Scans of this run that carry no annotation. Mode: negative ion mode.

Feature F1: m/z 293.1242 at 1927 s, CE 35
strong (>30%): 89.013 100.996 112.907 118.864 131.107 143.010 275.199
medium (5-30%): 87.082 124.904 148.888 161.066 178.913 247.048 248.968
weak (<5%): 84.969 94.968 97.112 189.143 190.198 197.157 204.896 207.147 219.141 225.176 227.083 229.863 233.005 235.139 245.113 256.775 263.289

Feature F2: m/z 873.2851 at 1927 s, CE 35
strong (>30%): 411.345 420.231 461.131 505.038 697.275 784.967 829.201 855.279
medium (5-30%): 302.785 389.304 412.024 438.971 465.158 483.532 491.149 519.360 522.275 579.358 639.215 657.414 681.484 743.085 795.215 810.280 828.282

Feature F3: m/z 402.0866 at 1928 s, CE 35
strong (>30%): 151.988
medium (5-30%): 249.094
weak (<5%): 133.903 210.947 296.345 341.311 355.902 358.312

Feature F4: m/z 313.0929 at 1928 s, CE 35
strong (>30%): 151.044
medium (5-30%): 298.111
weak (<5%): 100.932 107.089 113.121 119.015 133.080 161.042 173.059 193.129 252.967 295.334

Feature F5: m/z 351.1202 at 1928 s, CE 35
strong (>30%): 138.099 189.051 259.124 277.218 289.088 291.212 321.142 333.258
medium (5-30%): 224.222 231.055 261.212 271.267 293.251 303.225 307.090 315.278
weak (<5%): 109.076 119.044 122.950 124.966 161.205 170.099 191.152 195.968 199.182 236.940 247.214 268.237 285.074 289.792 305.195 308.181 316.196 322.093 332.043

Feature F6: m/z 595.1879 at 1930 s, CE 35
strong (>30%): 405.180 419.165 535.148 551.264 577.267
medium (5-30%): 243.232 256.955 303.370 463.141 464.543 479.268 489.203 514.896 527.350 531.049 549.271 558.679 572.812
weak (<5%): 179.206 190.944 259.031 329.381 337.274 401.351 415.183 424.415 466.325 473.322 477.531 500.673 506.613 511.320 533.421 545.505 557.245 559.489

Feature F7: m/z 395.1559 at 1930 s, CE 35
strong (>30%): 349.262
medium (5-30%): 233.148 305.243 377.159
weak (<5%): 148.969 173.173 191.039 215.175 262.995 266.933 293.096 335.122 347.304 351.090 359.271

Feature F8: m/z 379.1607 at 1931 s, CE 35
strong (>30%): 333.232
medium (5-30%): 199.139 217.037 361.310
weak (<5%): 160.902 214.832 240.948 263.237 299.108 319.304 335.150 340.937

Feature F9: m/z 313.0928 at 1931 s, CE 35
strong (>30%): 151.044
weak (<5%): 101.014 114.872 118.932 161.011 175.005 193.095 229.126 251.126 266.991 269.035 285.290 295.081 298.116

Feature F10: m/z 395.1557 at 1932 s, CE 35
strong (>30%): 349.271
medium (5-30%): 233.170 263.202
weak (<5%): 161.196 171.094 293.154 335.310 351.226 376.946 377.890

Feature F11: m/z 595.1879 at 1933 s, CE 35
strong (>30%): 419.294 535.270 549.103 577.160
medium (5-30%): 257.188 301.286 405.261 415.159 433.340 477.419 489.210 505.148 559.115
weak (<5%): 205.860 219.181 220.922 232.082 244.015 272.157 275.164 288.176 337.192 355.072 361.447 369.451 374.399 387.219 390.244 397.092 413.834 435.399 508.976 514.821 527.412 551.224 586.360

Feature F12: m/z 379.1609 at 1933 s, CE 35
strong (>30%): 333.113
medium (5-30%): 199.091 217.180 361.154
weak (<5%): 124.892 136.911 143.010 161.111 180.986 267.124 274.246 277.106 296.980 331.068 335.158 337.337 347.074 349.225 361.868

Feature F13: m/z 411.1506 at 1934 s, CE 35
strong (>30%): 161.010 174.990 235.158 279.190 351.140 393.228
medium (5-30%): 156.977 275.181 293.240 305.144 349.238 364.263 365.175 367.258 375.350
weak (<5%): 128.947 131.038 142.961 145.149 149.099 159.052 169.145 191.067 191.954 233.194 237.184 271.175 307.137 331.070 333.058 335.107 337.319 339.155 353.114 366.178 373.900

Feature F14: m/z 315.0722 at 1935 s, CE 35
strong (>30%): 153.038
medium (5-30%): 108.983
weak (<5%): 195.063

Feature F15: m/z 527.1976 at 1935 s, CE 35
strong (>30%): 481.206
medium (5-30%): 365.189 409.168
weak (<5%): 203.085 227.023 275.174 305.271 407.983 509.157

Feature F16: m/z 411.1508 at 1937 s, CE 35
strong (>30%): 235.184 278.174 279.092 351.244 393.195
medium (5-30%): 142.949 157.115 161.073 169.133 175.015 233.027 277.149 293.197 323.276 349.265 364.216 375.305
weak (<5%): 125.037 126.921 129.142 145.135 149.127 159.027 191.074 214.942 216.960 226.845 233.801 248.055 250.809 295.125 325.232 331.322 337.105 350.212 366.403

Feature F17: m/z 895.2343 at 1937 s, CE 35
strong (>30%): 447.229 714.062
medium (5-30%): 462.423 749.439 775.446 779.647 807.282 808.586 834.382 848.594 851.534 877.515
weak (<5%): 369.833 590.193 675.183 718.838 733.294 753.540 757.279 797.044 802.877

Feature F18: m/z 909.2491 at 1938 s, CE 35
strong (>30%): 497.009 595.397 622.475 667.051 688.239 732.066 747.163 846.984
medium (5-30%): 832.893 890.913

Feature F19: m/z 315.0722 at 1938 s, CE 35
strong (>30%): 152.905
medium (5-30%): 109.028
weak (<5%): 151.026

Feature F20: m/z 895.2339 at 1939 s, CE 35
strong (>30%): 447.348
medium (5-30%): 299.147 355.134 475.164 733.325 779.568 850.130 876.936
weak (<5%): 411.137 470.543 488.285 699.053 763.836 769.304 773.578 835.539

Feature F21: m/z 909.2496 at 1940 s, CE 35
strong (>30%): 301.147 447.280 509.209 641.386 892.644

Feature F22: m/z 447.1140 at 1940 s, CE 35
strong (>30%): 151.036 151.999 153.024 162.952 163.993 179.047 207.104 271.077 272.117 273.218 315.043 316.103 317.211
medium (5-30%): 135.087 154.124 161.009 162.036 165.071 176.984 178.124 179.967 181.010 208.061 209.020 219.013 220.131 237.113 286.948 297.139 298.067 299.225 403.144 404.297 405.282 430.158 431.242

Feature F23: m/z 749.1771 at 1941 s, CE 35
strong (>30%): 301.058 337.192 447.080 485.341 524.514 619.190 626.505 642.853 669.513 730.466 731.302
medium (5-30%): 236.227 246.146 375.353 398.140 402.250 412.245 425.441 455.426 487.091 498.356 514.281 538.275 555.869 558.452 575.436 578.033 586.292 620.203 627.267 650.584 674.323 688.191 704.292 705.452 719.466

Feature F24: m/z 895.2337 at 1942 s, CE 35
strong (>30%): 444.268 447.283 448.415 565.397 576.343 701.104 704.317 734.186 822.545 835.477 851.926 878.752
medium (5-30%): 500.330 542.116 722.357 790.085

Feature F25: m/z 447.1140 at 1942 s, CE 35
strong (>30%): 151.978 153.019 163.013 176.948 179.092 272.174 273.095 315.167 316.142 317.187 405.183 431.253
medium (5-30%): 151.009 154.047 161.130 162.158 164.107 165.106 177.975 180.093 181.082 192.955 207.006 208.110 209.044 220.124 225.066 237.054 239.261 271.208 287.159 296.984 298.274 299.202 403.271 404.247

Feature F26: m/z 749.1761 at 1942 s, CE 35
strong (>30%): 301.177 393.054 447.304 571.162 572.235 616.739 651.346
medium (5-30%): 270.773 275.248 385.763 408.145 467.200 523.447 525.312 540.427 554.071 557.428 599.359 658.919 687.566 688.346 695.213 702.904 705.314 713.397 729.807 731.122

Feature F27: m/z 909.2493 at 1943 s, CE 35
strong (>30%): 307.934 499.224 500.166 662.471 730.211 734.139 805.083 866.252 870.542 878.174

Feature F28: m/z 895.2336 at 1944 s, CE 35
strong (>30%): 447.300 448.094 462.504 734.326 749.802 797.326 798.158 830.960
medium (5-30%): 475.054 664.357 674.397 770.158 860.165 866.313

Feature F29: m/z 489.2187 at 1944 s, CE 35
strong (>30%): 443.178
medium (5-30%): 471.123
weak (<5%): 174.976 177.098 253.218 295.158 299.308 327.132 356.193 373.120 399.242 400.392 401.272 402.211 409.377 413.257 429.156 445.222 447.307 451.454 452.884

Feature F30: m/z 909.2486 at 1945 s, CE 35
strong (>30%): 298.363 369.293 538.312 598.028 730.104 754.603 763.980 822.425 866.301 891.843
medium (5-30%): 493.301 500.308 558.137 651.181 891.178

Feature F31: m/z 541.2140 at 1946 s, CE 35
strong (>30%): 379.102 495.200 523.339
medium (5-30%): 319.300 323.227 361.338 395.238 411.427 412.142 451.281 453.117 481.440 487.119 493.058 496.294 497.399 505.174
weak (<5%): 188.219 226.098 235.299 255.001 301.318 307.014 317.060 337.174 339.072 356.169 364.348 410.267 421.348 423.371 431.124 455.375 483.166 502.964 507.450

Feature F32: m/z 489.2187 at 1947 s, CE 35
strong (>30%): 443.205
medium (5-30%): 471.287
weak (<5%): 219.108 235.155 313.167 327.253 386.217 401.381 402.128 413.245 423.246 427.137 443.846 453.244

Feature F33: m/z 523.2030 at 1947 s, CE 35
strong (>30%): 361.120 477.330 505.335
medium (5-30%): 331.139 463.180
weak (<5%): 157.024 161.171 174.986 251.190 256.976 272.216 301.253 325.087 337.256 342.914 387.143 390.141 403.133 405.356 417.244 433.118 443.192 447.317 455.215 465.103 486.871

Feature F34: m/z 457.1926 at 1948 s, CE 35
strong (>30%): 411.271
medium (5-30%): 342.250
weak (<5%): 211.077 226.996 311.151 341.265 373.092 439.188 440.373

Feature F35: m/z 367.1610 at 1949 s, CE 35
strong (>30%): 173.025 349.243 351.208
medium (5-30%): 124.932 127.047 145.067 147.041 155.056 171.085 179.057 182.978 189.016 201.110 219.067
weak (<5%): 113.033 116.969 119.129 128.965 141.034 143.084 152.895 156.940 159.045 161.100 185.163 203.182 205.126 223.095 235.222 249.016 279.010 321.148 323.219 324.100 331.193 333.242

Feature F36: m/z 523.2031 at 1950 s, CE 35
strong (>30%): 361.145 477.223
medium (5-30%): 487.351 505.125
weak (<5%): 174.993 181.177 184.959 199.180 211.128 283.194 343.151 347.217 387.171 391.276 398.866 403.304 404.487 405.189 433.205 449.249 450.954 463.300 479.351

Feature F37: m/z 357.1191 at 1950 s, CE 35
strong (>30%): 195.052
medium (5-30%): 177.110 180.071 269.097 313.152 339.106 341.104
weak (<5%): 143.043 148.928 153.036 161.197 210.030 222.805 249.311 311.186 321.323 342.331

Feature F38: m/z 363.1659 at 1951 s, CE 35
strong (>30%): 201.179
medium (5-30%): 160.960
weak (<5%): 113.054 119.035 143.086 147.151 159.092 165.111 178.870 182.991 199.196

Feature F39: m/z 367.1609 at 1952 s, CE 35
strong (>30%): 170.958 173.042 349.167 351.142
medium (5-30%): 124.994 127.060 140.982 143.052 145.099 146.971 155.064 178.995 182.977 201.139 218.919 235.138
weak (<5%): 112.894 116.977 118.981 129.017 139.045 157.089 159.091 185.072 188.990 193.073 204.917 247.204 279.099 310.223 319.313 321.198 323.200 331.202

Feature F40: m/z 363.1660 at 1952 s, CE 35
strong (>30%): 201.010
medium (5-30%): 160.992
weak (<5%): 113.059 139.174 142.920 147.123 149.105 158.823 165.064 179.020 183.107 318.216 319.043 345.042

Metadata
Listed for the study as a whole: Petroselinum crispum, blank sample
Instrument: LTQ-FT (Thermo Fisher Scientific)
This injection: cultivar: Paramount; tissue: shoot; organism: Petroselinum crispum
Study: LC-MS analysis of parsley
Repository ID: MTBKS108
